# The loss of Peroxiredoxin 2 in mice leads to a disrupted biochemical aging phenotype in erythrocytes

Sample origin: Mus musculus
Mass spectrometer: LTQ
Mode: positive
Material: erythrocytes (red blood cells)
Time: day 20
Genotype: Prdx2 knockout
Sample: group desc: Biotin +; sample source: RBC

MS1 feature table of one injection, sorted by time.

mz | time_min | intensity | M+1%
910.5 | 0.63 | 2.5e4 | 39
858.5 | 0.63 | 2.5e4 | -
649.9 | 0.63 | 2.4e4 | -
538.6 | 0.63 | 2.3e4 | 42
724.7 | 0.63 | 2.3e4 | -
255.1 | 0.63 | 2.2e4 | -
952.2 | 0.63 | 1.9e4 | -
809.8 | 0.63 | 1.9e4 | -
876.6 | 0.63 | 1.8e4 | -
843.5 | 0.63 | 1.6e4 | -
830.4 | 0.63 | 1.6e4 | -
777.6 | 0.63 | 1.5e4 | 54
720.7 | 0.63 | 1.1e4 | -
793.5 | 0.63 | 1.0e4 | -
984.4 | 0.63 | 9.8e3 | -
653.7 | 0.63 | 9.7e3 | -
662.4 | 0.64 | 6.0e4 | -
580.5 | 0.64 | 5.9e4 | 50
616.6 | 0.64 | 5.9e4 | -
700.6 | 0.64 | 5.6e4 | 43
512.6 | 0.64 | 5.1e4 | 33
442.6 | 0.64 | 5.1e4 | 19
768.5 | 0.64 | 5.0e4 | -
868.4 | 0.64 | 4.6e4 | -
594.6 | 0.64 | 4.4e4 | -
918.4 | 0.64 | 4.4e4 | 52
596.4 | 0.64 | 4.3e4 | -
360.7 | 0.64 | 4.1e4 | -
657.6 | 0.64 | 4.0e4 | 46
680.5 | 0.64 | 3.9e4 | 60
639.6 | 0.64 | 3.7e4 | -
622.7 | 0.64 | 3.7e4 | -
638.5 | 0.64 | 3.6e4 | -
673.6 | 0.64 | 3.6e4 | -
740.6 | 0.64 | 3.6e4 | -
824.6 | 0.64 | 3.5e4 | -
362.8 | 0.64 | 3.4e4 | -
672.5 | 0.64 | 3.4e4 | -
604.5 | 0.64 | 3.3e4 | -
836.5 | 0.64 | 3.2e4 | -
532.7 | 0.64 | 3.2e4 | 16
859.6 | 0.64 | 3.1e4 | 57
900.5 | 0.64 | 3.1e4 | -
706.3 | 0.64 | 3.1e4 | -
814.4 | 0.64 | 3.0e4 | -
292.9 | 0.64 | 3.0e4 | -
706.7 | 0.64 | 2.9e4 | -
554.6 | 0.64 | 2.8e4 | -
528.5 | 0.64 | 2.5e4 | -
444.6 | 0.64 | 2.5e4 | -
623.2 | 0.64 | 2.5e4 | -
746.4 | 0.64 | 2.4e4 | -
986.3 | 0.64 | 2.4e4 | -
758.5 | 0.64 | 2.2e4 | -
511.9 | 0.64 | 2.2e4 | -
570.3 | 0.64 | 2.2e4 | -
723.4 | 0.64 | 2.1e4 | -
809.5 | 0.64 | 2.0e4 | 72
572.5 | 0.64 | 1.9e4 | -
571.5 | 0.64 | 1.9e4 | -
556.7 | 0.64 | 1.9e4 | 30
774.3 | 0.64 | 1.8e4 | -
736.6 | 0.64 | 1.8e4 | -
613.5 | 0.64 | 1.7e4 | -
346.7 | 0.64 | 1.6e4 | -
950.4 | 0.64 | 1.4e4 | 72
860.4 | 0.64 | 1.3e4 | -
942.7 | 0.64 | 1.2e4 | -
710.4 | 0.64 | 1.0e4 | -
600.6 | 0.65 | 4.8e4 | 31
620.7 | 0.65 | 4.6e4 | 41
688.6 | 0.65 | 4.1e4 | 52
636.5 | 0.65 | 4.0e4 | -
552.6 | 0.65 | 3.8e4 | 58
520.5 | 0.65 | 3.2e4 | 54
588.6 | 0.65 | 3.1e4 | -
605.6 | 0.65 | 3.1e4 | -
610.6 | 0.65 | 2.9e4 | 23
526.5 | 0.65 | 2.9e4 | -
786.5 | 0.65 | 2.8e4 | -
652.1 | 0.65 | 2.7e4 | -
722.5 | 0.65 | 2.5e4 | -
623.6 | 0.65 | 2.5e4 | -
704.5 | 0.65 | 2.3e4 | 69
762.5 | 0.65 | 2.3e4 | -
877.5 | 0.65 | 2.3e4 | -
500.7 | 0.65 | 2.3e4 | -
626.4 | 0.65 | 2.3e4 | -
589.5 | 0.65 | 2.1e4 | -
696.5 | 0.65 | 2.1e4 | -
703.5 | 0.65 | 2.1e4 | -
772.4 | 0.65 | 2.0e4 | -
678.4 | 0.65 | 2.0e4 | -
584.8 | 0.65 | 2.0e4 | -
742.7 | 0.65 | 1.9e4 | 69
220.3 | 0.65 | 1.8e4 | -
686.6 | 0.65 | 1.8e4 | -
655.4 | 0.65 | 1.8e4 | -
573.5 | 0.65 | 1.7e4 | -
661.5 | 0.65 | 1.7e4 | -
737.6 | 0.65 | 1.6e4 | -
888.3 | 0.65 | 1.6e4 | -
447.8 | 0.65 | 1.5e4 | -
362.1 | 0.65 | 1.5e4 | -
508.8 | 0.65 | 1.4e4 | -
516.0 | 0.65 | 1.4e4 | -
654.6 | 0.65 | 1.4e4 | -
745.6 | 0.65 | 1.3e4 | -
788.3 | 0.65 | 1.3e4 | 71
593.1 | 0.65 | 1.3e4 | -
838.5 | 0.65 | 1.3e4 | -
550.4 | 0.65 | 1.2e4 | -
776.1 | 0.65 | 1.2e4 | -
675.7 | 0.65 | 1.2e4 | -
652.8 | 0.65 | 1.0e4 | -
540.7 | 0.65 | 9.6e3 | -
764.4 | 0.65 | 9.4e3 | -
770.5 | 0.65 | 9.4e3 | -
400.8 | 0.65 | 5.6e4 | -
316.8 | 0.65 | 5.1e4 | -
236.1 | 0.65 | 4.9e4 | -
332.7 | 0.65 | 4.8e4 | -
264.9 | 0.65 | 4.1e4 | -
165.0 | 0.65 | 4.0e4 | -
248.9 | 0.65 | 3.9e4 | -
384.7 | 0.65 | 3.8e4 | -
232.9 | 0.65 | 3.7e4 | -
536.7 | 0.65 | 3.4e4 | 34
213.1 | 0.65 | 3.2e4 | -
239.1 | 0.65 | 2.8e4 | -
486.7 | 0.65 | 2.8e4 | 26
156.1 | 0.65 | 2.6e4 | -
470.7 | 0.65 | 2.6e4 | -
161.1 | 0.65 | 2.4e4 | -
522.9 | 0.65 | 2.2e4 | -
660.4 | 0.65 | 2.0e4 | -
386.7 | 0.65 | 1.8e4 | -
812.2 | 0.65 | 1.8e4 | -
448.8 | 0.65 | 1.6e4 | -
497.5 | 0.65 | 1.6e4 | -
237.2 | 0.65 | 1.5e4 | -
229.1 | 0.65 | 1.4e4 | -
296.9 | 0.65 | 1.4e4 | -
504.8 | 0.65 | 1.3e4 | -
840.5 | 0.65 | 1.2e4 | -
481.7 | 0.65 | 1.2e4 | -
234.1 | 0.65 | 1.2e4 | -
591.6 | 0.65 | 1.2e4 | -
488.8 | 0.65 | 1.1e4 | 52
414.8 | 0.65 | 1.0e4 | -
458.7 | 0.65 | 9.7e3 | -
252.0 | 0.65 | 9.4e3 | -
609.8 | 0.65 | 9.3e3 | -
217.1 | 0.66 | 5.4e4 | -
143.1 | 0.66 | 5.1e4 | -
198.1 | 0.66 | 3.4e4 | -
113.0 | 0.66 | 3.3e4 | -
128.1 | 0.66 | 3.2e4 | -
164.1 | 0.66 | 3.1e4 | -
235.0 | 0.66 | 2.4e4 | -
251.1 | 0.66 | 1.8e4 | -
399.0 | 0.66 | 1.5e4 | -
364.7 | 0.66 | 1.5e4 | -
257.0 | 0.66 | 1.5e4 | -
238.1 | 0.66 | 1.4e4 | -
320.9 | 0.66 | 1.4e4 | -
337.0 | 0.66 | 1.4e4 | -
263.0 | 0.66 | 1.3e4 | -
256.2 | 0.66 | 1.3e4 | -
273.0 | 0.66 | 1.2e4 | -
142.1 | 0.66 | 1.1e4 | -
112.2 | 0.66 | 1.0e4 | -
126.1 | 0.66 | 5.7e4 | -
184.1 | 0.66 | 2.1e4 | -
345.9 | 0.66 | 1.7e4 | -
215.1 | 0.66 | 1.6e4 | -
241.0 | 0.66 | 1.3e4 | -
313.8 | 0.66 | 1.2e4 | -
330.1 | 0.66 | 1.2e4 | -
197.0 | 0.67 | 4.3e4 | -
307.9 | 0.67 | 3.4e4 | -
307.0 | 0.67 | 3.0e4 | -
228.1 | 0.67 | 2.6e4 | -
309.1 | 0.67 | 2.2e4 | -
212.1 | 0.67 | 1.2e4 | -
130.4 | 0.68 | 4.1e4 | -
225.1 | 0.68 | 3.8e4 | -
267.0 | 0.68 | 1.3e4 | -
219.0 | 0.69 | 5.0e4 | -
186.2 | 0.69 | 4.4e4 | -
383.8 | 0.69 | 3.1e4 | -
391.0 | 0.69 | 2.2e4 | -
411.4 | 0.69 | 1.5e4 | -
412.2 | 0.69 | 1.4e4 | -
413.6 | 0.69 | 9.4e3 | -
284.3 | 0.69 | 3.9e4 | -
218.2 | 0.69 | 1.9e4 | -
471.6 | 0.70 | 5.3e4 | -
248.1 | 0.70 | 4.6e4 | -
373.1 | 0.70 | 4.0e4 | -
370.6 | 0.70 | 2.4e4 | -
252.2 | 0.70 | 1.2e4 | -
428.0 | 0.70 | 1.1e4 | -
114.1 | 0.70 | 3.9e4 | -
299.9 | 0.70 | 1.4e4 | -
391.9 | 0.70 | 1.2e4 | -
354.5 | 0.70 | 1.2e4 | -
200.2 | 0.71 | 2.5e4 | -
146.2 | 0.72 | 5.3e4 | -
454.9 | 0.75 | 4.8e4 | 18
323.1 | 0.75 | 2.2e4 | -
379.2 | 0.75 | 2.2e4 | 22
454.0 | 0.75 | 1.3e4 | -
509.8 | 0.76 | 1.2e4 | 30
310.1 | 0.77 | 2.7e4 | 24
302.9 | 0.77 | 1.1e4 | -
272.1 | 0.78 | 1.7e4 | -
255.1 | 0.78 | 1.8e4 | -
190.1 | 0.78 | 1.4e4 | -
144.1 | 0.79 | 3.8e4 | -
684.1 | 0.80 | 1.1e4 | 36
252.1 | 0.80 | 9.1e3 | -
473.1 | 0.80 | 8.9e3 | -
268.1 | 0.80 | 8.8e3 | -
246.1 | 0.80 | 4.5e4 | -
394.4 | 0.80 | 3.7e4 | -
346.0 | 0.82 | 1.0e4 | -
274.1 | 0.82 | 9.2e3 | -
324.3 | 0.84 | 4.2e4 | -
175.1 | 0.84 | 3.4e4 | -
283.1 | 0.84 | 1.2e4 | -
314.1 | 0.84 | 1.0e4 | -
668.8 | 0.84 | 9.7e3 | -
337.0 | 0.84 | 9.4e3 | -
269.0 | 0.85 | 4.0e4 | 16
292.0 | 0.85 | 1.9e4 | -
308.9 | 0.85 | 1.4e4 | -
372.1 | 0.87 | 1.3e4 | -
336.1 | 0.88 | 3.2e4 | -
577.9 | 0.88 | 1.5e4 | 11
278.2 | 0.90 | 2.3e4 | -
248.1 | 0.91 | 2.2e4 | -
276.1 | 0.93 | 6.0e4 | -
249.1 | 0.93 | 3.8e4 | -
329.3 | 0.94 | 1.0e4 | -
194.1 | 0.96 | 1.0e4 | -
146.1 | 0.97 | 1.5e4 | -
257.2 | 0.97 | 1.0e4 | -
411.2 | 0.98 | 1.1e4 | -
162.1 | 0.99 | 1.7e4 | -
224.1 | 1.00 | 2.3e4 | -
218.1 | 1.00 | 1.7e4 | -
274.1 | 1.00 | 1.6e4 | 25
337.0 | 1.00 | 1.1e4 | -
240.1 | 1.00 | 1.0e4 | -
133.1 | 1.00 | 2.9e4 | -
484.3 | 1.00 | 2.4e4 | 24
256.1 | 1.00 | 2.1e4 | -
234.0 | 1.00 | 2.1e4 | -
411.0 | 1.00 | 9.1e3 | -
394.4 | 1.01 | 3.1e4 | -
216.3 | 1.01 | 1.4e4 | -
134.1 | 1.01 | 1.3e4 | -
239.1 | 1.03 | 8.9e3 | -
409.1 | 1.05 | 2.4e4 | -
526.9 | 1.06 | 1.7e4 | 31
216.1 | 1.07 | 9.8e3 | -
428.1 | 1.08 | 1.3e4 | 41
356.9 | 1.08 | 2.6e4 | -
192.1 | 1.08 | 2.1e4 | -
229.1 | 1.08 | 1.7e4 | -
325.3 | 1.08 | 1.3e4 | -
318.0 | 1.08 | 1.1e4 | -
275.3 | 1.08 | 1.0e4 | -
229.8 | 1.09 | 5.7e4 | -
563.7 | 1.09 | 4.4e4 | -
276.0 | 1.09 | 2.5e4 | -
385.8 | 1.09 | 1.8e4 | -
447.0 | 1.09 | 1.1e4 | -
354.1 | 1.09 | 9.6e3 | -
268.0 | 1.09 | 9.6e3 | -
158.2 | 1.10 | 3.0e4 | -
208.0 | 1.10 | 2.0e4 | -
695.8 | 1.10 | 1.6e4 | 28
283.0 | 1.10 | 1.5e4 | -
359.0 | 1.10 | 1.4e4 | -
447.8 | 1.10 | 1.2e4 | -
490.9 | 1.10 | 1.2e4 | -
279.9 | 1.10 | 4.9e4 | 26
108.1 | 1.10 | 1.9e4 | -
329.8 | 1.10 | 1.6e4 | -
219.1 | 1.10 | 1.6e4 | -
193.0 | 1.10 | 1.4e4 | -
265.1 | 1.10 | 1.2e4 | -
221.9 | 1.11 | 3.7e4 | -
247.1 | 1.11 | 3.5e4 | 29
236.0 | 1.12 | 1.6e4 | -
484.3 | 1.12 | 1.4e4 | -
368.3 | 1.12 | 1.1e4 | -
175.1 | 1.12 | 3.4e4 | -
321.1 | 1.12 | 3.2e4 | -
122.4 | 1.12 | 2.0e4 | -
570.8 | 1.12 | 2.0e4 | -
341.0 | 1.12 | 1.9e4 | -
250.1 | 1.12 | 1.7e4 | -
243.0 | 1.12 | 1.5e4 | -
371.9 | 1.12 | 1.5e4 | -
266.1 | 1.12 | 1.3e4 | -
543.9 | 1.12 | 1.2e4 | -
674.9 | 1.12 | 1.2e4 | -
351.1 | 1.12 | 1.1e4 | -
613.1 | 1.12 | 1.0e4 | -
393.2 | 1.12 | 1.0e4 | -
340.1 | 1.13 | 3.1e4 | -
191.0 | 1.13 | 2.3e4 | -
546.2 | 1.13 | 2.2e4 | -
214.2 | 1.13 | 2.0e4 | -
606.2 | 1.13 | 1.5e4 | -
337.0 | 1.13 | 1.5e4 | -
418.8 | 1.13 | 1.4e4 | -
206.1 | 1.13 | 1.2e4 | -
547.0 | 1.14 | 4.3e4 | 28
301.0 | 1.14 | 1.7e4 | -
259.0 | 1.14 | 1.5e4 | -
542.6 | 1.14 | 9.9e3 | -
364.0 | 1.15 | 4.2e4 | 17
229.2 | 1.15 | 1.8e4 | -
330.0 | 1.15 | 1.6e4 | -
113.2 | 1.16 | 2.4e4 | -
392.2 | 1.16 | 1.9e4 | -
766.0 | 1.16 | 9.0e3 | -
251.1 | 1.17 | 3.5e4 | -
656.0 | 1.17 | 3.7e4 | 14
292.1 | 1.17 | 1.6e4 | -
962.7 | 1.17 | 1.2e4 | -
443.7 | 1.18 | 4.3e4 | 32
273.0 | 1.18 | 2.1e4 | -
290.1 | 1.18 | 1.2e4 | -
231.1 | 1.18 | 1.7e4 | -
112.2 | 1.18 | 1.2e4 | -
178.0 | 1.19 | 2.9e4 | -
289.1 | 1.19 | 1.2e4 | -
223.9 | 1.20 | 3.5e4 | -
526.9 | 1.20 | 1.5e4 | -
111.1 | 1.20 | 1.3e4 | -
144.2 | 1.20 | 1.1e4 | -
744.0 | 1.21 | 1.6e4 | -
215.0 | 1.21 | 1.5e4 | -
176.1 | 1.21 | 1.3e4 | -
226.3 | 1.21 | 9.5e3 | -
222.0 | 1.21 | 1.4e4 | -
212.0 | 1.22 | 1.6e4 | -
471.2 | 1.23 | 9.9e3 | -
412.2 | 1.24 | 1.6e4 | -
683.0 | 1.24 | 1.4e4 | 49
506.3 | 1.24 | 1.3e4 | 13
382.1 | 1.24 | 2.0e4 | -
685.9 | 1.24 | 1.4e4 | 22
354.1 | 1.25 | 1.4e4 | 21
761.6 | 1.25 | 1.3e4 | 56
383.1 | 1.25 | 4.6e4 | 23
247.1 | 1.25 | 1.8e4 | -
193.1 | 1.25 | 1.5e4 | -
344.1 | 1.27 | 5.4e4 | 23
352.2 | 1.27 | 1.9e4 | 29
121.1 | 1.28 | 3.8e4 | -
259.9 | 1.28 | 9.5e3 | -
366.1 | 1.28 | 1.8e4 | 37
287.0 | 1.28 | 9.4e3 | -
209.1 | 1.29 | 2.1e4 | -
276.1 | 1.29 | 1.2e4 | -
411.4 | 1.29 | 1.2e4 | -
145.1 | 1.30 | 3.2e4 | -
470.1 | 1.30 | 4.9e4 | 26
235.0 | 1.30 | 2.3e4 | -
206.0 | 1.30 | 1.9e4 | -
237.1 | 1.30 | 1.3e4 | -
578.8 | 1.30 | 9.7e3 | -
583.8 | 1.30 | 9.1e3 | 25
278.9 | 1.31 | 6.1e4 | -
138.3 | 1.31 | 6.1e4 | -
104.2 | 1.31 | 1.5e4 | -
271.1 | 1.31 | 1.0e4 | -
147.1 | 1.32 | 4.4e4 | -
274.1 | 1.32 | 2.9e4 | 23
391.0 | 1.32 | 2.3e4 | -
146.2 | 1.32 | 1.5e4 | -
184.1 | 1.33 | 1.9e4 | -
132.1 | 1.33 | 1.8e4 | -
329.9 | 1.33 | 1.7e4 | -
162.1 | 1.33 | 1.6e4 | -
230.1 | 1.33 | 1.1e4 | -
288.1 | 1.33 | 1.0e4 | -
133.1 | 1.33 | 1.7e4 | -
122.2 | 1.33 | 1.1e4 | -
704.9 | 1.34 | 4.2e4 | -
198.0 | 1.34 | 4.1e4 | -
292.0 | 1.34 | 2.7e4 | -
278.3 | 1.34 | 1.6e4 | -
374.2 | 1.34 | 1.5e4 | -
